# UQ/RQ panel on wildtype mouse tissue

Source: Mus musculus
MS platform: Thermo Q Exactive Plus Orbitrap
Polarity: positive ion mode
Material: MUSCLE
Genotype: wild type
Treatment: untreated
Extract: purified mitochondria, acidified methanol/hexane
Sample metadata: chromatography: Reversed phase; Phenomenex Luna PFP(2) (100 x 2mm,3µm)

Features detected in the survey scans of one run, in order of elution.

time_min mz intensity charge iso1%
0.05 810.594 1.6e4 - -
0.06 746.580 1.7e4 - -
0.08 793.572 1.2e4 - -
0.09 765.540 1.6e4 - -
0.10 746.582 1.8e4 - -
0.11 628.501 1.3e4 - -
0.12 746.577 1.7e4 - -
0.12 816.712 1.6e4 - -
0.13 832.592 1.3e4 - -
0.13 720.565 1.6e4 - -
0.13 793.577 1.3e4 - -
0.18 814.538 1.3e4 - -
0.19 793.569 1.5e4 - -
0.20 846.620 1.6e4 - -
0.24 787.597 1.4e4 - -
0.27 832.589 1.4e4 - -
0.29 720.563 1.4e4 - -
0.30 628.519 1.3e4 - -
0.32 718.567 1.4e4 - -
0.34 765.542 1.5e4 - -
0.35 709.510 1.5e4 - -
0.35 814.544 1.5e4 - -
0.35 810.588 1.5e4 - -
0.35 752.532 1.3e4 - -
0.36 834.246 1.7e4 - -
0.39 767.570 1.6e4 - -
0.39 709.519 1.4e4 - -
0.40 816.702 1.4e4 - -
0.42 827.003 2.4e4 2 50
0.42 761.463 3.7e4 - -
0.42 805.485 1.7e4 - -
0.43 783.470 2.1e4 - -
0.43 784.585 1.9e4 - -
0.43 685.910 1.6e4 2 99
0.43 652.873 2.2e4 - -
0.43 840.564 1.5e4 - -
0.43 718.915 1.4e4 2 98
0.43 609.352 1.2e4 2 54
0.44 804.479 4.2e4 2 87
0.44 642.886 1.3e4 2 111
0.44 817.464 1.4e4 - -
0.44 814.680 1.2e4 - -
0.44 782.975 5.2e4 - -
0.44 718.566 1.5e4 - -
0.44 673.914 3.0e4 - -
0.44 641.883 2.4e4 - -
0.44 675.387 1.5e4 2 56
0.44 653.387 1.4e4 - -
0.45 826.497 3.1e4 - -
0.45 619.870 2.9e4 2 60
0.45 630.861 2.3e4 2 82
0.45 608.847 2.1e4 - -
0.45 696.900 2.0e4 - -
0.45 663.897 1.8e4 1 62
0.45 823.137 1.3e4 - -
0.45 848.507 1.5e4 - -
0.45 782.466 4.4e4 - -
0.45 607.874 2.7e4 - -
0.45 674.887 2.3e4 - -
0.45 642.384 2.2e4 - -
0.45 701.408 1.4e4 - -
0.46 709.505 1.3e4 - -
0.46 781.450 2.1e4 - -
0.46 765.181 3.0e4 - -
0.47 846.619 2.4e4 1 62
0.47 887.546 1.8e4 1 59
0.47 623.503 1.5e4 - -
0.47 708.507 4.0e4 - -
0.47 620.451 3.3e4 1 26
0.47 840.566 2.7e4 - -
0.47 765.542 2.2e4 - -
0.47 628.495 2.2e4 1 36
0.47 610.625 1.6e4 1 47
0.47 688.521 1.6e4 1 52
0.47 887.764 1.4e4 - -
0.47 660.492 1.3e4 - -
0.47 707.222 3.4e4 - -
0.47 715.210 3.3e4 - -
0.47 886.518 2.9e4 - -
0.47 813.526 2.8e4 - -
0.47 828.541 2.6e4 1 64
0.47 955.796 2.1e4 - -
0.47 672.519 2.0e4 1 44
0.47 870.694 1.5e4 - -
0.47 776.567 2.3e4 - -
0.47 798.457 1.9e4 - -
0.47 754.438 1.8e4 - -
0.47 744.575 1.7e4 - -
0.47 616.465 1.7e4 1 44
0.47 936.318 1.7e4 - -
0.47 635.465 1.5e4 - -
0.47 658.509 1.4e4 - -
0.47 869.507 1.4e4 - -
0.47 733.213 1.4e4 - -
0.47 778.553 1.3e4 - -
0.48 750.540 4.3e4 1 43
0.48 746.577 3.8e4 - -
0.48 810.587 3.7e4 1 48
0.48 612.197 3.2e4 - -
0.48 767.559 3.1e4 - -
